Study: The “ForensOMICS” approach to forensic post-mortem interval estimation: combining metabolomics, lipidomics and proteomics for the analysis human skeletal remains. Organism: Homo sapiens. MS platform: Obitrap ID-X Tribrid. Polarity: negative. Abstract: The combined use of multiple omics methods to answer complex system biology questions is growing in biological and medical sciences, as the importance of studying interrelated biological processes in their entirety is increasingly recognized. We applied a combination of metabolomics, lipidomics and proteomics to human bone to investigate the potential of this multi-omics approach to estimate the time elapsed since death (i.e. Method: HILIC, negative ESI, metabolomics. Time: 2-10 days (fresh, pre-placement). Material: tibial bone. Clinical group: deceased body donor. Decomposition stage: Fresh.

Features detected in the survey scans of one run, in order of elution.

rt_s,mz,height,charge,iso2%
110,623.342,6.0e4,-,-
110,528.302,6.0e4,-,-
110,481.145,5.8e4,-,-
110,395.228,5.8e4,-,-
110,645.324,5.6e4,-,-
110,397.280,4.9e4,-,-
110,498.292,4.8e4,-,-
110,583.148,4.8e4,-,-
110,479.200,4.3e4,-,-
110,583.171,4.2e4,-,-
110,471.259,3.8e4,-,-
110,530.318,3.8e4,-,-
110,441.269,3.7e4,-,-
110,591.176,3.7e4,-,-
110,472.312,3.7e4,-,-
110,449.100,3.5e4,-,-
110,535.364,3.5e4,-,-
110,482.296,3.5e4,-,-
110,644.444,3.4e4,-,-
110,364.236,3.4e4,-,-
110,411.258,3.3e4,-,-
110,509.112,2.9e4,-,-
110,605.440,2.7e4,-,-
111,447.196,1.3e5,1,-
111,395.128,1.2e5,-,-
111,552.856,1.2e5,-,-
111,620.843,1.1e5,-,-
111,455.201,9.9e4,-,-
111,446.904,9.7e4,-,-
111,515.183,9.2e4,-,-
111,599.090,8.7e4,-,-
111,387.260,7.6e4,-,-
111,735.065,6.2e4,-,-
111,582.878,5.9e4,-,-
111,377.002,4.8e4,-,-
111,650.866,4.5e4,-,-
111,523.188,4.4e4,-,-
111,629.383,4.4e4,-,-
111,651.136,4.2e4,-,-
111,517.087,4.1e4,-,-
111,718.853,3.9e4,-,-
111,573.417,3.8e4,-,-
111,636.818,3.7e4,-,-
111,358.991,3.7e4,-,-
111,353.219,3.5e4,-,-
111,425.274,3.2e4,-,-
111,704.804,2.9e4,-,-
111,421.186,2.8e4,-,-
111,499.188,1.4e5,1,-
111,378.917,1.0e5,-,-
111,688.830,9.4e4,-,-
111,756.817,7.8e4,-,-
111,635.162,7.7e4,-,-
111,361.198,6.1e4,-,-
111,487.001,5.9e4,-,-
111,515.162,5.8e4,-,-
111,455.285,5.1e4,-,-
111,389.250,5.0e4,-,-
111,824.805,4.6e4,-,-
111,589.899,4.5e4,-,-
111,427.173,4.5e4,-,-
111,395.278,4.2e4,-,-
111,462.878,4.2e4,-,-
111,530.865,4.0e4,-,-
111,403.208,3.7e4,-,-
111,596.370,3.7e4,-,-
111,606.869,3.6e4,-,-
111,608.459,3.4e4,-,-
111,678.811,3.4e4,-,-
111,787.111,3.2e4,-,-
111,398.227,3.2e4,-,-
112,440.996,8.3e4,-,-
112,447.175,6.4e4,-,-
112,364.256,4.6e4,-,-
112,629.438,4.1e4,-,-
112,538.882,3.6e4,-,-
112,609.457,3.1e4,-,-
113,653.497,4.4e4,-,-
113,407.202,3.4e4,-,-
113,395.165,3.3e4,-,-
113,361.165,1.1e5,-,-
113,397.224,1.1e5,-,-
113,733.106,7.0e4,-,-
113,749.080,5.0e4,-,-
113,637.358,5.0e4,-,-
113,491.322,4.7e4,-,-
113,467.263,4.5e4,-,-
113,423.007,4.0e4,-,-
113,415.290,3.9e4,-,-
113,429.152,3.8e4,-,-
113,563.147,3.4e4,-,-
113,869.080,3.3e4,-,-
114,597.132,1.3e5,-,-
114,681.093,7.2e4,-,-
114,613.105,6.9e4,3,-
114,485.277,4.7e4,-,-
114,885.053,3.3e4,-,-
114,771.542,7.2e4,1,-
114,699.539,6.3e4,-,-
114,590.335,4.3e4,-,-
114,953.041,3.4e4,-,-
114,576.317,3.4e4,-,-
114,601.376,2.8e4,-,-
115,409.144,1.3e5,-,-
115,591.460,1.2e5,1,-
115,447.062,1.2e5,-,-
115,665.119,1.0e5,-,-
115,741.586,1.0e5,1,-
115,594.363,9.8e4,1,-
115,651.373,9.0e4,1,-
115,477.131,7.7e4,1,-
115,607.456,6.4e4,-,-
115,801.093,5.8e4,-,-
115,361.203,5.8e4,-,-
115,673.355,5.1e4,1,-
115,624.319,5.1e4,1,-
115,643.399,4.9e4,1,-
115,407.290,4.9e4,-,-
115,729.496,4.6e4,-,-
115,417.218,4.1e4,-,-
115,723.541,3.9e4,1,-
115,476.276,3.2e4,-,-
115,495.160,2.9e4,-,-
115,436.316,2.8e4,-,-
115,359.186,1.2e5,1,-
115,441.250,8.3e4,1,-
115,621.417,8.3e4,1,-
115,510.233,6.7e4,-,-
115,737.558,5.1e4,1,-
115,589.445,4.5e4,-,-
115,587.432,4.3e4,-,-
115,598.135,3.7e4,-,-
115,449.060,3.1e4,-,-
115,617.389,2.8e4,-,-
115,403.187,2.7e4,-,-
116,545.118,7.9e4,-,-
116,413.229,7.1e4,-,-
116,480.277,6.8e4,-,-
116,511.078,4.9e4,-,-
116,631.454,4.0e4,1,-
116,817.067,3.8e4,-,-
116,766.590,3.2e4,-,-
116,383.142,3.1e4,-,-
116,410.160,3.1e4,-,-
116,711.387,2.8e4,-,-
117,615.460,9.9e4,1,-
117,618.361,6.6e4,1,-
117,624.475,4.9e4,-,-
117,700.542,4.6e4,-,-
117,695.512,4.0e4,-,-
117,431.218,2.7e4,-,-
117,593.476,7.5e4,1,-
117,645.417,5.9e4,1,-
117,378.224,5.8e4,1,-
117,637.444,5.2e4,1,-
117,448.062,5.1e4,-,-
117,643.493,5.0e4,-,-
117,389.075,3.9e4,-,-
117,481.279,3.8e4,-,-
117,801.052,3.7e4,-,-
117,450.924,3.4e4,-,-
117,445.131,3.1e4,-,-
117,665.475,3.0e4,-,-
117,684.424,2.8e4,-,-
117,653.385,2.7e4,-,-
118,360.253,1.4e5,1,-
118,623.472,7.4e4,-,-
118,504.278,5.4e4,-,-
118,433.010,5.3e4,-,-
118,667.400,4.5e4,-,-
118,596.378,4.5e4,-,-
118,687.371,4.4e4,-,-
118,601.448,4.4e4,-,-
118,665.389,4.2e4,-,-
118,609.470,3.7e4,-,-
118,631.404,3.5e4,-,-
118,635.432,3.4e4,-,-
118,666.393,3.1e4,-,-
118,431.182,2.8e4,-,-
118,491.147,4.8e4,-,-
118,375.023,3.8e4,-,-
118,752.576,3.4e4,-,-
119,543.160,1.0e5,1,-
119,423.159,6.3e4,-,-
119,679.135,6.3e4,-,-
119,553.329,5.7e4,1,-
119,638.335,4.4e4,1,-
119,486.230,3.4e4,-,-
119,627.122,3.3e4,-,-
119,370.159,3.0e4,-,-
119,472.227,2.9e4,-,-
119,617.475,8.0e4,1,-
119,404.240,7.9e4,-,-
119,611.147,7.5e4,-,-
119,629.515,7.1e4,1,-
119,785.559,6.1e4,1,-
119,497.026,5.6e4,1,-
119,524.249,5.4e4,-,-
119,625.448,5.1e4,1,-
119,389.229,4.0e4,-,-
119,604.350,4.0e4,-,-
119,659.432,3.8e4,1,-
119,559.134,3.8e4,-,-
119,743.511,3.6e4,-,-
119,421.028,3.5e4,-,-
119,558.266,3.3e4,-,-
119,647.429,3.3e4,-,-
119,653.441,3.2e4,-,-
119,633.471,3.1e4,-,-
119,456.343,2.9e4,-,-
119,701.555,2.7e4,-,-
120,373.201,1.4e5,1,-
120,353.214,1.4e5,1,-
120,637.485,1.3e5,-,-
120,365.216,9.2e4,1,-
120,355.284,9.1e4,-,-
120,433.216,7.2e4,1,-
120,751.573,6.2e4,-,-
120,679.405,5.8e4,1,-
120,709.526,4.9e4,1,-
120,743.599,3.9e4,-,-
120,679.532,3.9e4,-,-
120,421.234,3.2e4,-,-
120,424.176,3.1e4,-,-
120,676.459,3.1e4,1,-
120,505.272,2.9e4,-,-
120,636.518,2.7e4,-,-
121,645.509,8.6e4,1,-
121,485.067,4.5e4,-,-
121,709.468,4.3e4,-,-
121,459.147,3.3e4,-,-
121,595.492,1.4e5,1,-
121,729.433,5.5e4,-,-
121,507.029,4.6e4,-,-
121,791.142,2.8e4,-,-
121,397.156,2.8e4,-,-
122,620.496,1.2e5,-,-
122,613.502,1.2e5,1,-
122,661.446,1.0e5,1,-
122,405.240,8.7e4,1,35
122,585.097,7.6e4,1,42
122,521.081,7.1e4,1,-
122,635.484,5.7e4,1,-
122,642.478,3.9e4,-,-
122,525.377,3.5e4,-,-
122,675.484,3.4e4,-,-
122,687.475,3.1e4,-,-
122,744.605,2.9e4,-,-
122,478.292,1.3e5,1,-
122,647.523,9.9e4,1,-
122,669.529,6.8e4,-,-
122,465.284,6.5e4,-,-
122,765.588,6.1e4,-,-
122,413.252,4.5e4,-,-
122,417.209,4.3e4,-,-
122,723.155,3.8e4,-,-
122,409.305,3.3e4,-,-
122,432.258,3.1e4,-,-
122,509.099,3.0e4,-,-
123,445.083,3.6e4,-,-
123,400.284,3.5e4,-,-
123,431.031,2.9e4,-,-
123,425.256,1.2e5,1,-
123,651.502,9.9e4,1,-
123,641.476,8.2e4,-,-
123,627.461,5.8e4,-,-
123,441.188,5.1e4,-,-
123,728.986,4.0e4,-,-
123,669.504,3.9e4,-,-
123,658.331,3.6e4,-,-
123,373.273,3.4e4,-,-
123,604.981,3.4e4,-,-
123,465.054,2.9e4,-,-
123,889.241,2.8e4,-,-
124,869.269,9.6e4,1,-
124,805.554,6.6e4,1,28
124,513.308,4.9e4,-,-
124,463.268,4.8e4,-,-
124,632.000,4.3e4,-,-
124,795.529,4.3e4,1,-
124,487.195,4.0e4,-,-
124,571.492,3.9e4,-,-
124,541.268,3.1e4,-,-
124,772.417,2.8e4,-,-
125,893.453,7.2e4,1,-
125,469.282,6.6e4,1,-
125,912.657,5.5e4,1,-
125,640.197,3.9e4,-,-
125,524.998,3.4e4,-,-
125,463.288,3.1e4,-,-
125,556.347,1.3e5,-,-
125,943.752,8.2e4,1,-
125,429.239,6.3e4,1,41
125,638.488,6.0e4,-,-
125,773.454,4.6e4,1,-
125,359.213,3.3e4,-,-
125,561.178,3.1e4,-,-
125,742.460,3.0e4,-,-
125,1085.681,2.8e4,-,-
125,633.484,2.7e4,-,-
126,451.206,1.4e5,-,-
126,399.182,1.2e5,1,-
126,497.202,9.9e4,1,-
126,519.194,9.7e4,-,-
126,1066.993,8.9e4,1,-
126,673.578,8.3e4,1,-
126,565.189,8.1e4,-,-
126,384.235,8.1e4,1,-
126,693.529,8.0e4,1,-
126,426.299,7.6e4,-,-
126,705.466,6.8e4,-,-
126,363.219,6.4e4,-,-
126,679.463,6.0e4,1,33
126,683.475,5.1e4,1,-
126,368.278,5.0e4,-,-
126,870.610,4.9e4,1,-
126,572.210,4.9e4,-,-
126,509.286,4.9e4,-,-
126,389.196,4.6e4,-,-
126,486.306,4.3e4,-,-
126,433.279,4.2e4,-,-
126,819.449,4.2e4,-,-
126,481.223,4.0e4,-,-
126,841.440,3.8e4,-,-
126,452.223,3.4e4,-,-
126,579.008,3.2e4,-,-
126,659.527,3.0e4,-,-
126,430.219,2.9e4,-,-
126,747.451,2.9e4,-,-
126,825.467,1.1e5,1,-
126,425.203,1.0e5,1,30
126,763.435,7.7e4,1,-
126,587.181,7.5e4,1,-
126,639.538,4.7e4,-,-
126,675.557,4.3e4,-,-
126,1079.727,4.1e4,1,-
126,831.422,3.9e4,1,-
126,456.259,3.9e4,-,-
126,659.487,3.7e4,-,-
126,909.427,3.1e4,-,-
126,899.410,2.8e4,-,-
127,357.216,1.1e5,1,-
127,1011.739,7.7e4,1,-
127,642.004,6.0e4,-,-
127,741.457,5.2e4,-,-
127,751.462,4.1e4,1,-
127,419.217,3.5e4,-,-
128,429.215,1.4e5,-,-
128,405.226,1.2e5,1,-
128,557.263,9.6e4,1,-
128,811.523,6.8e4,1,-
128,633.177,6.3e4,1,-
128,366.300,6.2e4,1,-
128,557.350,5.6e4,-,-
128,655.168,5.4e4,-,-
128,961.440,4.6e4,-,-
128,701.164,4.2e4,-,-
128,509.331,3.8e4,-,-
128,670.538,3.7e4,-,-
128,821.548,3.5e4,-,-
128,657.528,3.4e4,-,-
128,645.150,3.3e4,-,-
128,660.518,3.1e4,-,-
128,520.211,3.0e4,-,-
128,967.396,2.9e4,-,-
128,509.176,9.8e4,1,-
128,406.256,8.1e4,-,-
128,638.534,7.6e4,-,-
128,493.191,4.5e4,-,-
128,407.257,4.5e4,-,-
128,714.471,3.6e4,-,-
128,887.437,3.3e4,-,-
128,680.017,3.3e4,-,-
128,955.424,3.0e4,-,-
128,483.295,2.9e4,-,-
128,629.165,2.9e4,-,-
128,728.503,2.9e4,-,-
129,707.181,9.5e4,1,-
129,671.545,4.1e4,-,-
129,474.243,3.3e4,-,-
129,769.151,3.3e4,-,-
129,616.985,1.2e5,-,-
129,526.355,5.0e4,-,-
129,577.163,4.8e4,-,-
129,775.168,4.7e4,1,-
129,367.085,3.5e4,-,-
129,935.261,3.1e4,-,-
129,713.138,2.7e4,3,-
130,415.316,1.0e5,1,-
130,392.315,9.3e4,1,-
130,662.990,8.5e4,-,-
130,659.115,6.3e4,1,50
130,481.352,4.5e4,1,-
130,433.100,3.5e4,-,-
130,703.444,3.0e4,-,-
131,665.006,1.3e5,1,-
131,467.300,5.2e4,-,-
131,651.472,4.9e4,1,-
131,649.011,3.3e4,-,-
131,669.399,3.2e4,-,-
